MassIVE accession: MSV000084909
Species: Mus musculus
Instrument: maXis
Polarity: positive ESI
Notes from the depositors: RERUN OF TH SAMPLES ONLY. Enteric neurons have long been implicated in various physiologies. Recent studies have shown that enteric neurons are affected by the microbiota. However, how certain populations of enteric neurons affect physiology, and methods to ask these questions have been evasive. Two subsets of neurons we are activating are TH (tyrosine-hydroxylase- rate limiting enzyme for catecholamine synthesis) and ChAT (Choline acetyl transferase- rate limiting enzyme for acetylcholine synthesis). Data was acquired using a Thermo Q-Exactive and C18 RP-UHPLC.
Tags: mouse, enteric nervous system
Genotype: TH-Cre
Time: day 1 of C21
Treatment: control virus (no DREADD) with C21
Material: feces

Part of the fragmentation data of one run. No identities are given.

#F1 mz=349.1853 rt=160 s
70.0614:7 84.0790:7 86.0940:7 110.0687:15 120.0748:9 156.0741:7 159.0897:6 161.0556:5 177.0004:6 179.0900:6 227.1294:6 236.0786:7 254.0758:8 349.1808:100

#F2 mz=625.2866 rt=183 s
207.1109:2 235.1056:1 331.9506:1 351.9590:1 393.9698:3 413.9746:1 415.9703:2 455.9864:2 475.9925:3 477.9895:4 540.0062:11 541.0068:2 558.0160:4 622.0292:100 623.0316:26

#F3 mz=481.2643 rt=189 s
84.0786:7 110.0681:12 116.0711:6 120.0782:8 123.0435:6 134.0957:4 230.1179:4 249.0826:9 312.1382:4 352.2111:4 436.1797:5 481.2612:100

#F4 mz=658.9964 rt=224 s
86.0948:17 116.0669:5 129.1031:5 136.0741:25 159.0890:8 171.1471:11 173.1265:31 174.1278:8 175.1136:8 188.0689:9 199.1438:11 201.1226:26 202.1252:5 205.0953:15 216.1033:5 226.0819:6 255.1455:8 261.1202:7 272.1676:13 302.1498:100 314.1148:7 357.1728:7 403.2140:6 465.2150:20 531.2726:14 622.0263:6 646.3051:9 647.3040:7

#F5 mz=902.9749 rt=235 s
86.0955:6 132.0999:3 143.1163:7 155.0793:30 171.1117:9 198.1229:7 203.1376:5 226.1175:23 227.1205:5 244.1268:3 258.1037:4 286.1399:14 357.1773:14 357.2116:100 358.2136:22 359.2151:9 371.1925:13 399.2258:3 442.2335:5 470.2581:8 541.3016:4 651.3101:4 667.8230:5 668.3226:4 724.3701:4 793.3893:4 797.4285:4 865.3834:4

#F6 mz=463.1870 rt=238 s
84.0783:6 129.1041:4 183.1173:3 194.1156:20 196.1290:5 225.1637:3 239.1342:5 265.1146:4 287.1362:4 350.2045:8 352.8738:3 368.2135:4 370.8838:4 372.1546:3 421.2843:3 448.1602:4 463.1821:100

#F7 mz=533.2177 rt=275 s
95.0817:6 120.0794:5 142.9368:100 144.9311:7 169.0179:5 201.1255:6 413.2668:17 417.2389:14 435.2485:12 447.2426:6 465.2516:11 531.3669:8 533.2163:20

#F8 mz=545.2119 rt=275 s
314.8641:6 393.2837:5 411.2761:7 429.2290:6 429.2999:12 465.2478:5 491.1767:5 527.2010:9 529.2010:6 542.3218:5 543.2002:5 543.3282:100

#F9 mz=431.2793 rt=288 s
119.0859:4 160.1159:3 185.1308:4 255.2076:3 355.2601:12 356.2658:5 429.2238:5 431.2753:100

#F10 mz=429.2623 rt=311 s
157.0995:7 189.1640:8 355.2553:7 429.2604:100

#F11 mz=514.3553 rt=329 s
149.0067:3 175.1462:4 274.2200:3 429.2359:9 431.2468:4 447.2383:16 449.2564:6 465.2529:18 466.2570:5 467.2580:4 484.3346:7 493.2552:4 495.2805:4 514.3528:100

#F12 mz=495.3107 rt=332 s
85.0266:12 123.0400:18 305.2467:5 333.2410:13 479.2929:6 495.3091:100

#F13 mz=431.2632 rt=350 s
135.0778:2 157.0966:2 373.2545:15 374.2585:5 431.2605:100

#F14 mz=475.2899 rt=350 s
107.0813:1 133.0974:1 173.1296:2 413.2686:1 417.2812:20 418.2848:4 419.3041:1 447.2464:1 473.3025:1 475.2871:100

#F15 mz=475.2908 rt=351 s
187.1487:1 215.0603:1 334.9367:1 417.2834:22 418.2871:4 473.2768:1 475.2862:100

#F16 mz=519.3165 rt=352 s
188.9153:1 461.3098:16 462.3128:3 519.3130:100

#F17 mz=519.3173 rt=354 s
184.0704:7 413.2480:4 431.2427:10 432.2469:5 449.2565:11 450.2554:5 461.3094:10 467.2657:8 468.2685:4 519.3129:100

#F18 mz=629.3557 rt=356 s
225.1080:8 226.1105:1 313.1241:1 357.1537:1 365.2232:1 367.2154:1 427.2296:21 428.2344:4 559.2750:2 567.3483:1 611.3378:1 622.0273:1 627.0214:1 629.3506:100

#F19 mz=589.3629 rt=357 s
81.0674:7 99.0789:4 105.0686:6 107.0463:5 107.0834:38 108.0861:7 113.0568:12 121.0984:12 125.0593:8 125.0937:67 129.0531:10 131.0824:6 143.1031:4 149.0944:62 150.0974:6 167.1046:100 168.1081:12 185.1149:52 186.1201:7 203.1249:13 273.1287:7 297.1678:8 299.1485:9 351.2165:25 352.2179:4 369.2251:5 387.2471:4 565.3075:4

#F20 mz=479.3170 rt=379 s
369.1357:7 405.1586:8 479.3132:100

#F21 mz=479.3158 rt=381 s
479.3117:100

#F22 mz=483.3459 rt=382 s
480.3218:4 481.3299:26 483.3455:100

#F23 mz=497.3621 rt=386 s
107.0823:4 129.0629:4 177.1628:4 180.9293:4 184.0713:21 495.3006:14 495.3441:7 497.3597:100

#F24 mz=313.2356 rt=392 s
95.0845:2 109.1048:2 119.0826:2 121.1024:3 123.0083:2 135.1139:2 141.0207:3 189.1582:2 191.1249:2 226.1456:11 232.1453:2 235.1507:5 241.1505:3 244.1572:4 313.2327:100

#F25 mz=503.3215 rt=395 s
445.3147:16 446.3148:5 465.3332:3 466.3422:1 501.2893:5 503.3187:100

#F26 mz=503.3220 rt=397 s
139.0103:2 445.3132:17 446.3156:6 447.3188:2 465.3300:3 501.2925:5 501.3667:2 503.3187:100

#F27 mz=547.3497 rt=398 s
215.1045:8 451.1430:4 485.2600:8 486.2477:5 489.3448:14 501.3122:5 547.3460:100

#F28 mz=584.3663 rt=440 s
314.8837:4 539.0725:4 543.3328:21 544.3408:7 561.3464:100 562.3453:29 563.3370:9 579.3567:21 580.3661:10

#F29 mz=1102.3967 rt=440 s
481.3653:44 482.3646:13 483.3687:5 499.3720:2 644.0102:100 645.0118:10 646.0135:3

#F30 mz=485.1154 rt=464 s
375.1670:7 485.1113:100

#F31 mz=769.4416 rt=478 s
497.2672:7 567.3233:4 585.2853:6 681.3871:6 767.5571:4 769.4346:100

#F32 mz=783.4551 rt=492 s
295.1529:2 309.1665:3 409.2148:3 497.2674:2 511.2881:3 512.2999:2 581.3318:3 681.3908:2 695.4054:2 783.4499:100

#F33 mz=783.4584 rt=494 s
309.1613:6 511.2882:5 696.4064:6 783.4525:100

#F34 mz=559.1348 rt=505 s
223.0648:2 559.1306:100

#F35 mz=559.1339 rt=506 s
225.0572:2 559.1312:100

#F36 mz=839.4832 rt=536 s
295.1478:5 383.1626:1 479.2620:5 480.2659:1 567.3151:5 568.3140:2 655.3337:2 751.4222:4 752.4355:2 839.4767:100

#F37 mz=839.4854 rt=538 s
295.1530:5 309.1643:2 383.1630:2 479.2667:4 480.2593:1 567.3160:6 568.3193:2 655.3272:3 751.4358:5 839.4783:100

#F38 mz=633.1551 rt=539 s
223.0606:1 224.0623:1 268.9936:1 285.0060:1 355.0693:1 356.0648:2 357.0684:2 633.1499:100

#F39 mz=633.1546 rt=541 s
184.8871:1 225.0624:1 355.0648:1 356.0693:2 357.0686:2 358.0726:1 361.0227:1 432.0904:1 565.3482:1 633.1493:100

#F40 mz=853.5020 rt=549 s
181.9449:1 295.1521:3 309.1651:1 383.1665:2 397.1749:2 479.2616:2 493.2752:2 567.3113:1 581.3298:4 582.3305:1 669.3386:1 751.4219:2 765.4373:3 853.4928:100

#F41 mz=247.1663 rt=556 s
66.0334:2 83.0586:6 107.0585:8 124.0844:100 125.0877:13 148.0843:27 165.1092:10 189.1116:2

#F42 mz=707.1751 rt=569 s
281.0500:1 284.8105:2 286.0075:1 299.0659:2 342.7729:1 357.0658:2 359.0241:1 431.0920:1 707.1683:100

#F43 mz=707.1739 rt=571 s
223.0628:1 225.0572:1 284.8142:2 295.1435:1 300.0665:1 301.0554:1 355.0649:1 357.0693:2 359.0264:1 371.1044:1 372.0989:1 431.0814:1 707.1693:100

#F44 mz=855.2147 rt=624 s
147.0617:3 149.0425:4 223.0615:10 224.0616:5 225.0623:3 285.0099:6 299.0603:6 300.0558:6 301.0553:4 302.0646:3 341.0239:3 355.0690:30 356.0697:20 357.0668:21 358.0684:4 359.0254:10 360.0250:5 361.0283:7 371.0999:12 372.1032:7 373.1001:9 374.1022:4 429.0889:4 430.0870:3 431.0850:5 445.1142:3 447.1147:3 855.2048:100

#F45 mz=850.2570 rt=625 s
73.0445:5 167.0524:5 223.0611:26 225.0401:6 281.0521:13 285.0083:15 297.0786:9 299.0613:25 300.0595:7 301.0589:5 341.0179:14 355.0682:100 356.0689:31 357.0668:17 358.0672:5 359.0266:30 360.0261:7 371.0999:37 372.0992:14 373.0961:9 374.0945:6 415.0341:5 429.0883:28 430.0859:10 431.0869:7 445.1180:13 446.1199:6 447.1125:6

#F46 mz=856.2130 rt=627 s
149.0462:7 190.8981:9 281.0495:6 299.0730:6 355.0726:16 356.0695:12 357.0660:26 358.0681:22 360.0251:9 361.0151:7 371.1044:6 373.0975:11 393.2328:7 431.0952:7 448.1133:6 856.2076:100

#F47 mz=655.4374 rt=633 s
123.0785:3 197.0759:2 255.1346:3 417.2358:4 443.2911:5 445.2691:19 446.2758:9 447.2931:3 460.2475:2 460.2958:82 461.2986:26 462.3011:4 478.2948:2 479.3049:3 590.2462:2 655.4311:100

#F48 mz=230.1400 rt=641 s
107.0580:21 118.9652:10 119.9714:4 128.9610:9 129.9658:4 130.9599:5 148.0850:100 149.0907:7 150.0649:5 172.0842:6 230.1375:83

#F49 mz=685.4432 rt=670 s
90.9748:1 156.9881:1 158.9632:1 193.0795:1 223.0960:1 231.0646:1 243.9410:1 245.0666:1 255.1145:1 288.1542:1 293.1388:1 323.1473:1 329.1570:1 683.3359:1 683.4261:1 685.4371:100

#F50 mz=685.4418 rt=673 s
685.4363:100

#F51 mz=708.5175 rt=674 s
90.9749:8 209.0747:5 226.9469:10 317.1999:5 395.1836:5 439.2006:15 440.2040:5 495.2640:75 496.2669:22 497.2672:6 551.3261:98 552.3332:37 553.3410:11 607.3918:100 608.3931:51 609.3994:5 663.4522:74 664.4599:47 665.4543:13 687.4691:6 705.4872:6
